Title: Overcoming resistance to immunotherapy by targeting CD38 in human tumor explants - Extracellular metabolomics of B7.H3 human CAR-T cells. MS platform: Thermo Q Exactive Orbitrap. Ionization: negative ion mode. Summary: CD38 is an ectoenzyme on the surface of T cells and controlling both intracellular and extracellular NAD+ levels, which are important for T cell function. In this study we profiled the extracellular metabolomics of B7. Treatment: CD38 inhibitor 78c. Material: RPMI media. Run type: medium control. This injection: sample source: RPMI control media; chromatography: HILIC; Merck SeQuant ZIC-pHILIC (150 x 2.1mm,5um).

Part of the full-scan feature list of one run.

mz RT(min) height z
245.129 2.20 1.2e6 -
152.108 2.20 1.2e6 -
464.185 2.20 8.3e5 -
231.589 2.20 7.3e5 -
372.100 2.20 7.0e5 -
236.038 2.20 5.1e5 -
386.208 2.20 5.1e5 -
381.210 2.20 4.8e5 -
408.123 2.20 4.8e5 -
203.557 2.20 4.7e5 -
247.108 2.20 4.7e5 -
548.146 2.20 4.5e5 -
237.088 2.20 4.4e5 -
79.957 2.20 3.4e5 -
170.118 2.20 3.4e5 -
238.127 2.20 3.3e5 -
96.969 2.20 3.1e5 -
154.087 2.20 3.1e5 -
178.027 2.20 3.0e5 -
245.104 2.20 2.8e5 -
462.285 2.20 2.4e5 -
257.175 2.20 2.3e5 -
121.040 2.22 2.5e6 -
107.061 2.22 1.5e6 -
213.124 2.22 8.1e5 -
149.060 2.22 7.0e5 -
588.177 2.22 6.7e5 -
236.092 2.22 5.1e5 -
151.984 2.22 4.6e5 -
135.050 2.22 4.6e5 -
80.965 2.22 4.5e5 -
230.639 2.22 3.6e5 -
175.024 2.22 3.3e5 -
477.117 2.22 2.9e5 -
467.654 2.22 2.8e5 -
383.192 2.22 2.6e5 -
178.051 2.22 2.4e5 -
274.083 2.22 2.4e5 -
318.073 2.22 2.4e5 -
202.108 2.24 4.9e5 -
154.022 2.24 4.1e5 -
184.097 2.24 3.6e5 -
339.083 2.24 2.4e5 -
391.081 2.26 1.3e6 1
407.076 2.26 7.8e5 1
267.098 2.26 3.7e5 -
153.029 2.26 3.4e5 -
571.150 2.26 2.5e5 -
226.017 2.28 1.6e6 -
135.061 2.28 6.7e5 -
138.056 2.31 5.1e5 -
259.033 2.33 1.0e6 -
238.054 2.33 1.0e6 -
136.053 2.33 6.7e5 -
133.040 2.33 4.6e5 -
347.018 2.33 2.5e5 -
137.063 2.33 2.4e5 -
105.045 2.33 2.4e5 -
419.002 2.33 2.3e5 -
144.045 2.35 8.9e5 -
229.022 2.35 5.0e5 -
145.014 2.35 4.6e5 -
112.985 2.37 1.4e6 -
253.046 2.37 1.1e6 1
491.105 2.39 7.0e5 1
152.035 2.39 4.4e5 -
497.092 2.39 3.4e5 -
213.963 2.39 3.1e5 -
176.071 2.41 2.3e6 1
107.061 2.41 2.0e6 -
167.046 2.41 7.2e5 -
112.040 2.41 3.6e5 -
115.003 2.41 2.7e5 -
125.024 2.43 1.7e6 -
150.043 2.43 9.1e5 -
191.082 2.43 3.3e5 -
122.024 2.45 3.9e5 -
199.007 2.47 1.4e6 1
120.901 2.51 9.8e5 -
149.001 2.53 2.1e6 -
113.024 2.53 4.1e5 -
164.891 2.53 3.9e5 -
138.019 2.53 3.5e5 -
160.897 2.55 1.3e6 -
162.894 2.55 1.0e6 -
132.057 2.55 3.5e5 -
137.024 2.55 2.9e5 -
143.035 2.55 2.6e5 -
164.035 2.55 2.4e5 -
228.033 2.57 6.0e5 1
136.053 2.57 4.5e5 -
232.064 2.57 2.9e5 -
171.012 2.60 2.0e6 1
143.071 2.62 4.0e5 -
182.082 2.62 3.4e5 -
135.045 2.62 2.4e5 -
107.036 2.64 1.9e6 -
132.056 2.64 1.1e6 -
232.924 2.64 9.9e5 -
145.052 2.64 8.4e5 -
